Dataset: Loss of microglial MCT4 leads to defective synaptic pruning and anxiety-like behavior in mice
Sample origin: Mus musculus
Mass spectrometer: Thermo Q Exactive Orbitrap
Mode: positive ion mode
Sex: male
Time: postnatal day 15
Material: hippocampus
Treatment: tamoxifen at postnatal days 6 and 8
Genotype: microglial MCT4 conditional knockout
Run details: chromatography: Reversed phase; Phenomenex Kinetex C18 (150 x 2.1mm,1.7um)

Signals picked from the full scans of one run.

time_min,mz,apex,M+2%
4.73,71.029,2.5e4,-
4.73,104.107,5.2e4,-
4.73,154.999,4.0e4,-
4.73,97.040,3.3e4,-
4.73,536.165,2.9e4,-
4.73,231.971,2.9e4,-
4.73,107.086,2.7e4,-
4.74,154.984,1.1e5,-
4.74,163.965,4.0e4,-
4.74,143.107,4.0e4,-
4.74,138.055,3.6e4,-
4.74,214.918,3.5e4,-
4.74,261.917,3.2e4,-
4.74,185.154,3.1e4,-
4.74,188.979,2.7e4,-
4.74,197.117,2.5e4,-
4.75,154.985,8.5e4,-
4.75,131.082,4.4e4,-
4.75,128.046,3.1e4,-
4.75,169.998,2.9e4,-
4.75,100.112,2.8e4,-
4.75,119.957,2.5e4,-
4.75,166.991,2.4e4,-
4.75,417.847,3.6e4,-
4.75,125.972,2.6e4,-
4.76,133.975,1.0e5,-
4.76,161.974,3.6e4,-
4.76,124.039,5.7e4,-
4.76,130.982,3.7e4,-
4.76,111.081,3.5e4,-
4.77,131.979,4.5e4,-
4.77,99.513,7.1e5,-
4.77,90.020,4.7e4,-
4.77,109.515,3.3e4,-
4.77,126.028,2.9e4,-
4.78,142.991,3.8e4,-
4.78,72.045,3.1e4,-
4.79,98.509,8.4e4,-
4.79,87.092,4.4e4,-
4.79,90.008,1.4e5,-
4.79,165.983,4.2e4,-
4.79,131.979,3.9e4,-
4.79,186.118,2.8e4,-
4.79,133.979,2.4e4,-
4.80,129.066,3.7e4,-
4.80,100.030,3.6e4,-
4.80,151.112,3.3e4,-
4.80,140.952,3.3e4,-
4.80,82.014,2.7e4,-
4.80,111.055,2.6e4,-
4.80,116.107,2.5e4,-
4.80,97.029,3.0e4,-
4.80,127.112,2.7e4,-
4.80,125.038,2.7e4,-
4.81,257.968,3.6e4,-
4.81,269.248,3.2e4,-
4.81,227.128,2.9e4,-
4.81,90.008,1.5e5,-
4.81,124.039,4.4e4,-
4.81,94.547,3.9e4,-
4.81,130.492,3.7e4,-
4.81,141.979,3.4e4,-
4.81,163.965,3.0e4,-
4.82,98.509,1.2e5,-
4.82,131.969,4.8e4,-
4.82,182.996,4.1e4,-
4.82,110.009,3.9e4,-
4.82,183.138,3.1e4,-
4.82,220.891,3.0e4,-
4.82,109.065,2.9e4,-
4.82,166.991,2.9e4,-
4.83,154.984,1.0e5,-
4.83,133.975,9.4e4,-
4.83,141.953,6.4e4,-
4.83,326.920,3.5e4,-
4.83,87.055,3.2e4,-
4.83,103.956,3.7e4,-
4.83,184.486,3.6e4,-
4.84,142.991,3.5e4,-
4.84,181.084,3.3e4,-
4.84,269.921,2.8e4,-
4.84,161.974,4.5e4,-
4.84,143.011,4.3e4,-
4.84,169.998,3.1e4,-
4.85,104.107,7.4e4,-
4.85,131.979,5.2e4,-
4.85,141.964,4.6e4,-
4.85,130.978,4.1e4,-
4.85,129.959,3.2e4,-
4.85,217.960,3.1e4,-
4.85,197.154,2.8e4,-
4.85,199.133,2.5e4,-
4.85,174.977,2.4e4,-
4.86,100.529,3.7e4,-
4.87,222.504,4.3e4,-
4.87,80.016,4.2e4,-
4.87,189.980,3.2e4,-
4.88,133.975,1.0e5,-
4.88,285.893,5.1e4,-
4.88,170.958,4.5e4,-
4.88,136.048,3.9e4,-
4.88,180.045,3.1e4,-
4.88,127.982,2.6e4,-
4.88,102.039,3.8e4,-
4.88,153.033,3.3e4,-
4.88,117.970,3.0e4,-
4.88,89.107,2.6e4,-
4.89,195.100,2.8e4,-
4.89,210.933,2.8e4,-
4.89,213.185,2.6e4,-
4.89,106.029,4.2e4,-
4.89,126.537,2.9e4,-
4.90,116.524,3.8e4,-
4.91,129.053,2.7e4,-
4.91,99.015,2.6e4,-
4.91,112.021,2.4e4,-
4.92,133.975,9.4e4,-
4.92,154.985,8.4e4,-
4.92,212.001,3.6e4,-
4.92,98.523,3.1e4,-
4.93,98.509,1.2e5,-
4.93,247.965,2.7e4,-
4.94,133.927,4.1e4,-
4.94,323.888,3.7e4,-
4.95,199.076,4.5e4,-
4.95,137.000,3.8e4,-
4.95,141.979,3.3e4,-
4.95,417.847,3.3e4,-
4.95,100.529,3.2e4,-
4.95,124.544,4.6e4,-
4.95,206.938,3.4e4,-
4.95,151.112,3.0e4,-
4.95,129.959,2.9e4,-
4.95,98.060,2.7e4,-
4.96,131.980,5.1e4,-
4.96,86.026,3.3e4,-
4.96,261.917,4.5e4,-
4.96,168.010,3.4e4,-
4.96,104.532,3.2e4,-
4.97,227.128,3.9e4,-
4.97,186.118,3.1e4,-
4.98,140.991,3.3e4,-
4.98,126.028,3.6e4,-
